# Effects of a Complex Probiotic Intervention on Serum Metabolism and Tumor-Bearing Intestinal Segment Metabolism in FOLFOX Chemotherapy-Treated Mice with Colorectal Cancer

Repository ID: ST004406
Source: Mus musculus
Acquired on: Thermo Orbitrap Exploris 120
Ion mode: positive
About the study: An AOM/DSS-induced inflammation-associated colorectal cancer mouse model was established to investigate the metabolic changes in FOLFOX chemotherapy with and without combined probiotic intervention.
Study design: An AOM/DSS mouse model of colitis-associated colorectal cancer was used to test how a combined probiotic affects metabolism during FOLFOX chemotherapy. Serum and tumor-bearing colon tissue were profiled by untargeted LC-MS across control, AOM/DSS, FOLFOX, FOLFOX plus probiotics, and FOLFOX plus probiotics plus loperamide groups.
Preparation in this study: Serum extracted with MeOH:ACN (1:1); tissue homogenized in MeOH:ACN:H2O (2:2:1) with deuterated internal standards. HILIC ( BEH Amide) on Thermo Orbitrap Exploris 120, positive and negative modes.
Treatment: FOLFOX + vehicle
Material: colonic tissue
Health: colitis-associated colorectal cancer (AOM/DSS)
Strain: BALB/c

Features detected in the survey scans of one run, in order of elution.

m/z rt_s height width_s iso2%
426.028 151 3.3e5 3 -
357.109 151 2.6e5 3 -
358.036 151 2.6e5 3 -
813.684 151 2.2e5 7 -
146.060 151 1.8e6 3 -
255.119 151 1.7e6 4 -
133.099 151 1.6e6 3 -
342.170 151 1.6e6 3 -
345.187 151 1.3e6 3 -
173.081 151 1.2e6 3 -
159.092 151 1.2e6 3 -
170.060 151 1.2e6 3 -
198.974 151 9.7e5 4 -
214.092 151 9.2e5 5 13
223.108 151 9.2e5 3 -
326.193 151 8.7e5 3 -
294.145 151 8.5e5 3 -
85.028 151 7.8e5 3 -
111.016 151 7.6e5 9 -
416.261 151 7.1e5 3 -
252.102 151 6.8e5 4 -
271.097 151 6.8e5 4 -
254.136 151 6.4e5 3 -
375.224 151 6.2e5 3 -
85.030 151 6.0e5 3 -
147.113 151 6.0e5 7 -
248.043 151 5.8e5 3 -
214.948 151 5.2e5 4 -
360.177 151 5.1e5 3 -
156.077 151 4.5e5 7 -
341.193 151 4.5e5 5 -
304.044 151 4.5e5 7 -
249.061 151 4.3e5 3 -
270.110 151 4.2e5 4 -
361.165 151 4.2e5 3 -
376.154 151 3.9e5 4 -
353.192 151 3.7e5 4 -
156.149 151 3.6e5 11 -
228.027 151 3.6e5 7 -
319.151 151 3.2e5 3 -
250.038 151 3.1e5 2 -
321.058 151 2.9e5 2 -
134.114 151 2.9e5 4 -
350.171 151 2.9e5 3 -
786.600 151 2.8e5 7 -
348.053 151 2.7e5 6 -
288.070 151 2.7e5 7 -
360.192 151 2.5e5 3 -
293.079 151 2.5e5 11 -
382.245 151 2.4e5 5 -
227.042 151 2.3e5 7 -
192.065 152 2.7e6 3 -
233.152 152 1.9e6 3 -
290.196 152 9.5e5 3 -
559.304 152 8.9e5 4 -
264.126 152 7.8e5 3 -
320.127 152 7.2e5 3 -
176.066 152 7.1e5 4 -
230.070 152 6.7e5 4 -
174.055 152 6.5e5 3 -
374.138 152 5.9e5 3 -
274.212 152 5.1e5 5 -
173.128 152 5.0e5 3 -
331.165 152 4.6e5 3 -
144.081 152 4.1e5 3 -
446.203 152 4.0e5 3 -
236.124 152 4.0e5 4 -
305.084 152 3.7e5 4 -
231.091 152 3.3e5 5 -
404.116 152 2.6e5 8 -
198.160 152 2.6e5 7 -
275.010 152 2.3e5 3 -
229.155 153 2.6e6 4 -
202.107 153 2.2e6 3 -
142.134 153 1.4e6 5 -
184.097 153 9.9e5 3 -
258.073 153 8.3e5 3 -
144.113 153 7.9e5 12 -
74.071 153 7.8e5 12 -
430.265 153 7.3e5 3 -
389.239 153 4.8e5 5 -
125.107 153 4.7e5 5 -
203.150 153 4.3e5 8 -
221.095 153 4.1e5 3 -
225.207 153 3.0e5 29 -
300.191 153 2.7e5 7 -
423.198 153 2.3e5 3 -
373.182 153 6.6e5 4 -
299.091 153 6.3e5 3 -
403.143 153 5.7e5 3 -
264.082 153 3.9e5 3 -
379.197 153 3.2e5 3 -
280.056 153 2.7e5 3 -
389.159 153 2.7e5 3 -
407.166 153 2.5e5 3 -
247.176 154 1.7e6 3 -
191.150 154 1.1e6 3 -
613.282 154 6.6e5 3 -
230.138 154 4.9e5 4 -
280.129 154 3.7e5 4 -
